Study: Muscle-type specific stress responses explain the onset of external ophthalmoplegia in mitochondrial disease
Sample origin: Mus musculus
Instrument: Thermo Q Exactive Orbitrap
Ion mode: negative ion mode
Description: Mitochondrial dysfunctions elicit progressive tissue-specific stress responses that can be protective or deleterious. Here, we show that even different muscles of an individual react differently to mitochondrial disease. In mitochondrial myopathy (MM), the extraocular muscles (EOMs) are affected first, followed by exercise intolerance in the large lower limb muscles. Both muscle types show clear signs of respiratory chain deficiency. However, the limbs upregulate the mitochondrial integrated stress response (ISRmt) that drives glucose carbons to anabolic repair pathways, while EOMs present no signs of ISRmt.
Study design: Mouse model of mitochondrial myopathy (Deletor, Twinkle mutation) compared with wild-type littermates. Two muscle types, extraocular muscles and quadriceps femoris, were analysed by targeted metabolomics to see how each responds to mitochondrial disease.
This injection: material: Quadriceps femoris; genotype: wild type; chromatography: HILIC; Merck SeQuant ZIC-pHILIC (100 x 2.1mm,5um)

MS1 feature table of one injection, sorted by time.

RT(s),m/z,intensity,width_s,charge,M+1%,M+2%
910,60.988,1.7e6,39,-,-,-
910,59.025,4.8e5,19,-,-,-
914,60.021,3.3e5,45,-,-,-
921,89.047,3.5e5,57,-,-,-
925,61.005,8.5e6,14,-,-,-
927,61.018,5.4e5,40,-,-,-
937,117.020,2.4e5,18,-,-,-
939,173.104,5.7e6,15,-,-,-
939,80.965,3.6e5,48,-,-,-
941,133.014,3.1e5,12,-,-,-
941,271.081,2.4e5,13,-,-,-
943,60.998,2.2e6,14,-,-,-
943,61.056,3.5e5,15,-,-,-
944,59.014,3.1e6,18,-,-,-
944,131.083,7.7e5,15,-,-,-
944,94.993,3.9e5,45,-,-,-
946,143.108,2.2e5,8,-,-,-
947,115.040,3.2e5,11,-,-,-
948,174.108,3.8e5,20,-,-,-
952,192.023,2.9e5,12,-,-,-
953,103.041,2.7e5,14,-,-,-
954,89.022,5.4e5,13,-,-,-
954,143.108,2.0e5,10,-,-,-
957,60.988,2.0e6,11,-,-,-
960,96.970,3.2e6,147,-,-,-
964,89.022,3.9e5,26,-,-,-
964,115.040,2.6e5,19,-,-,-
965,163.061,2.0e5,14,-,-,-
966,90.972,2.0e5,10,-,-,-
971,60.981,5.4e6,7,-,-,-
971,59.985,4.3e5,56,-,-,-
971,89.047,3.5e5,90,-,-,-
972,101.025,2.8e5,27,-,-,-
975,59.014,3.2e6,19,-,-,-
976,62.013,4.3e5,14,-,-,-
976,143.108,2.7e5,8,-,-,-
978,61.005,7.9e6,6,-,-,-
978,88.041,8.8e5,20,-,-,-
978,80.965,4.2e5,95,-,-,-
986,74.025,3.2e5,24,-,-,-
987,103.015,4.7e5,56,-,-,-
988,157.123,4.0e5,82,-,-,-
990,59.014,3.2e6,5,-,-,-
992,60.999,1.2e6,5,-,-,-
993,89.028,3.7e5,20,-,-,-
993,89.048,2.3e5,14,-,-,-
1001,103.041,2.8e5,11,-,-,-
1002,115.040,2.8e5,7,-,-,-
1005,227.202,1.8e5,8,-,-,-
1007,91.668,2.2e5,14,-,-,-
1010,60.980,6.5e6,5,-,-,-
1012,157.123,3.8e5,65,-,-,-
1012,103.041,3.2e5,35,-,-,-
1013,101.025,3.4e5,38,-,-,-
1017,115.040,1.8e5,7,-,-,-
1020,89.028,3.6e5,13,-,-,-
1024,85.030,3.0e5,10,-,-,-
1031,61.006,6.3e6,5,-,-,-
1032,59.985,4.3e5,42,-,-,-
1036,89.028,4.0e5,8,-,-,-
1037,143.108,2.5e5,6,-,-,-
1041,101.025,3.4e5,20,-,-,-
1046,61.006,6.8e6,7,-,-,-
1049,60.988,2.0e6,18,-,-,-
1053,61.007,1.5e6,8,-,-,-
1054,143.108,3.2e5,16,-,-,-
1054,237.124,2.1e5,7,-,-,-
1062,59.014,3.2e6,77,-,-,-
1062,80.965,3.5e5,13,-,-,-
1062,213.078,2.8e5,11,-,-,-
1063,120.972,3.2e5,22,-,-,-
1065,61.006,8.8e6,12,-,-,-
1067,103.041,2.9e5,28,-,-,-
1069,115.040,2.5e5,16,-,-,-
1071,101.025,5.3e5,10,-,-,-
1072,61.006,8.1e6,11,-,-,-
1072,84.009,1.2e6,117,-,-,-
1074,59.014,3.1e6,7,-,-,-
1074,114.056,2.9e5,20,-,-,-
1075,89.022,4.1e5,20,-,-,-
1078,59.997,3.9e5,105,-,-,-
1080,129.056,5.8e5,10,-,-,-
1080,89.048,2.8e5,29,-,-,-
1083,85.030,2.7e5,25,-,-,-
1086,59.014,3.3e6,11,-,-,-
1086,136.949,4.4e5,7,-,-,-
1086,157.123,4.2e5,35,-,-,-
1089,78.959,2.6e5,31,-,-,-
1092,143.108,3.7e5,25,-,-,-
1096,59.014,3.2e6,16,-,-,-
1096,94.993,8.3e5,48,-,-,-
1096,85.030,2.6e5,11,-,-,-
1099,60.991,5.3e6,6,-,-,-
1103,115.040,2.8e5,14,-,-,-
1104,89.028,3.6e5,12,-,-,-
1105,103.041,2.2e5,10,-,-,-
1107,60.988,1.6e6,11,-,-,-
1107,61.031,4.2e5,36,-,-,-
1108,60.996,3.3e6,5,-,-,-
1110,62.013,2.9e5,13,-,-,-
1110,91.668,1.8e5,13,-,-,-
1111,59.014,3.2e6,12,-,-,-
1115,91.040,7.6e5,68,-,-,-
1119,136.950,3.0e5,26,-,-,-
1120,90.972,3.8e5,16,-,-,-
1121,61.006,6.2e6,8,-,-,-
1121,166.054,6.4e5,29,-,-,-
1121,120.972,3.6e5,19,-,-,-
1123,103.040,3.2e5,7,-,-,-
1125,101.061,4.9e5,149,-,-,-
1127,59.014,3.0e6,10,-,-,-
1132,80.965,3.6e5,25,-,-,-
1133,60.021,3.3e5,104,-,-,-
1138,156.949,3.0e5,11,-,-,-
1146,85.030,3.5e5,26,-,-,-
1147,74.025,2.3e5,18,-,-,-
1148,116.072,5.2e5,54,-,-,-
1148,114.056,3.1e5,11,-,-,-
1150,101.025,3.5e5,18,-,-,-
1151,59.014,3.3e6,29,-,-,-
1153,61.005,6.0e6,6,-,-,-
1154,91.040,8.0e5,12,-,-,-
1154,237.124,2.8e5,14,-,-,-
1157,60.930,4.4e5,69,-,-,-
1159,89.047,2.9e5,18,-,-,-
1164,59.014,3.1e6,18,-,-,-
1164,101.061,4.0e5,16,-,-,-
1164,120.973,3.5e5,24,-,-,-
1168,96.970,2.1e6,65,-,-,-
1168,75.009,4.8e5,115,-,-,-
1168,143.108,3.5e5,14,-,-,-
1169,74.025,2.6e5,12,-,-,-
1172,136.950,2.8e5,13,-,-,-
1174,101.025,3.2e5,20,-,-,-
1176,101.061,4.3e5,10,-,-,-
1177,80.965,3.4e5,53,-,-,-
1177,115.040,2.9e5,5,-,-,-
1178,156.949,2.0e5,11,-,-,-
1180,237.124,3.9e5,32,-,-,-
1183,85.030,2.9e5,24,-,-,-
1183,78.959,2.9e5,16,-,-,-
1183,136.950,2.4e5,6,-,-,-
1184,90.972,4.2e5,81,-,-,-
1189,143.108,3.7e5,17,-,-,-
1195,94.993,1.1e6,109,-,-,-
1196,129.056,4.9e5,31,-,-,-
1196,114.056,2.9e5,22,-,-,-
1200,87.045,2.9e5,12,-,-,-
1201,120.973,3.7e5,29,-,-,-
1201,156.949,1.9e5,12,-,-,-
1205,84.009,1.0e6,91,-,-,-
1205,89.003,2.7e5,24,-,-,-
1207,60.981,5.6e6,7,-,-,-
1208,61.006,5.6e6,5,-,-,-
1209,136.950,2.3e5,11,-,-,-
1212,60.988,1.8e6,6,-,-,-
1214,74.025,2.4e5,14,-,-,-
1218,60.980,8.8e6,10,-,-,-
1219,85.030,3.1e5,24,-,-,-
1220,91.040,8.1e5,80,-,-,-
1220,59.025,6.4e5,66,-,-,-
1223,74.994,8.2e5,50,-,-,-
1226,59.014,3.5e6,20,-,-,-
1227,60.989,1.8e6,16,-,-,-
1229,60.990,3.2e6,13,-,-,-
1231,121.041,4.6e5,25,-,-,-
1232,112.052,1.8e6,330,-,-,-
1232,163.061,2.7e5,7,-,-,-
1233,60.988,1.9e6,5,-,-,-
1238,101.025,2.8e5,18,-,-,-
1239,60.995,6.5e6,5,-,-,-
1243,61.006,4.4e6,8,-,-,-
1248,165.041,5.0e5,48,-,-,-
1249,94.993,3.6e5,42,-,-,-
1251,143.108,3.4e5,31,-,-,-
1253,116.072,3.9e5,63,-,-,-
1254,60.981,6.1e6,4,-,-,-
1254,163.061,4.1e5,10,-,-,-
1257,61.006,5.7e6,10,-,-,-
1259,60.998,2.5e6,11,-,-,-
1260,101.025,3.0e5,7,-,-,-
1265,60.981,6.6e6,7,-,-,-
1265,59.014,3.3e6,24,-,-,-
1265,60.988,1.8e6,17,-,-,-
1266,137.941,3.6e5,23,-,-,-
1266,60.022,3.6e5,10,-,-,-
1268,59.025,4.3e5,31,-,-,-
1274,144.975,3.1e5,21,-,-,-
1275,91.022,6.9e5,64,-,-,-
1277,116.072,3.5e5,22,-,-,-
1279,61.006,7.4e6,6,-,-,-
1281,101.025,3.6e5,10,-,-,-
1283,75.009,3.5e5,7,-,-,-
1284,166.054,1.3e6,36,-,-,-
1284,98.950,8.2e5,31,-,-,-
1286,60.996,4.9e6,6,-,-,-
1288,143.108,5.1e5,18,-,-,-
1291,61.005,8.5e6,6,-,-,-
1292,116.072,2.9e5,8,-,-,-
1296,135.945,8.4e5,59,-,-,-
1300,137.941,4.5e5,35,-,-,-
1301,60.981,8.3e6,6,-,-,-
1302,115.077,2.8e5,7,-,-,-
1308,62.013,5.8e5,45,-,-,-
1309,59.014,3.8e6,42,-,-,-
1309,75.009,3.6e5,35,-,-,-
1309,103.015,2.9e5,9,-,-,-
1309,91.029,2.7e5,19,-,-,-
1313,59.014,3.4e6,16,-,-,-
1313,116.072,4.0e5,7,-,-,-
1314,239.060,3.0e5,11,-,-,-
1315,61.006,7.8e6,9,-,-,-
1317,60.981,6.3e6,7,-,-,-
1321,60.021,6.0e5,12,-,-,-
1324,122.968,2.7e5,11,-,-,-
1325,256.236,3.4e5,24,-,-,-
1326,94.981,1.2e6,112,-,-,-
1326,283.264,5.3e5,76,-,-,-
1327,121.041,3.8e5,48,-,-,-
1327,116.072,3.1e5,8,-,-,-
1329,59.996,6.8e5,33,-,-,-
1332,165.041,2.4e5,13,-,-,-
1342,130.087,3.9e5,30,-,-,-
1344,59.014,3.5e6,5,-,-,-
1346,85.030,4.4e5,153,-,-,-
1347,135.971,3.4e5,11,-,-,-
1352,59.014,3.2e6,12,-,-,-
1352,59.997,5.7e5,23,-,-,-
1353,61.005,2.0e6,5,-,-,-
1355,60.998,2.5e6,7,-,-,-
1358,116.072,2.9e5,22,-,-,-
1360,56.996,9.8e5,29,-,-,-
1363,60.981,8.8e6,5,-,-,-
1365,60.990,2.8e6,5,-,-,-
1367,59.025,3.2e5,18,-,-,-
1369,121.030,4.3e5,33,-,-,-
1375,213.078,2.7e5,5,-,-,-
1376,163.061,2.7e5,7,-,-,-
1378,80.012,7.7e5,57,-,-,-
1378,114.056,2.5e5,7,-,-,-
1379,60.010,6.1e5,12,-,-,-
1381,60.007,7.0e5,23,-,-,-
1381,169.098,2.6e5,13,-,-,-
1383,86.025,2.5e5,7,-,-,-
1384,61.006,8.8e6,4,-,-,-
1384,60.981,7.0e6,14,-,-,-
1384,59.014,3.3e6,10,-,-,-
1384,59.997,3.9e5,10,-,-,-
1388,91.669,2.0e5,12,-,-,-
1389,60.998,2.3e6,5,-,-,-
1390,116.072,3.3e5,12,-,-,-
1393,59.014,3.4e6,18,-,-,-
1395,124.002,2.9e5,8,-,-,-
1396,56.996,1.3e6,30,-,-,-
1397,143.108,4.9e5,112,-,-,-
1406,237.124,5.7e5,63,-,-,-
1407,60.988,1.4e6,17,-,-,-
1408,60.998,1.8e6,11,-,-,-
1408,61.012,7.2e5,8,-,-,-
1410,59.025,4.2e5,36,-,-,-
1411,56.996,1.2e6,7,-,-,-
1412,135.971,3.5e5,48,-,-,-
1412,91.669,1.8e5,10,-,-,-
1414,96.970,3.4e5,25,-,-,-
1416,169.098,3.5e5,8,-,-,-
1419,116.072,2.5e5,22,-,-,-
1420,162.960,3.4e5,16,-,-,-
1429,227.202,2.6e5,17,-,-,-
1437,60.981,5.1e6,5,-,-,-
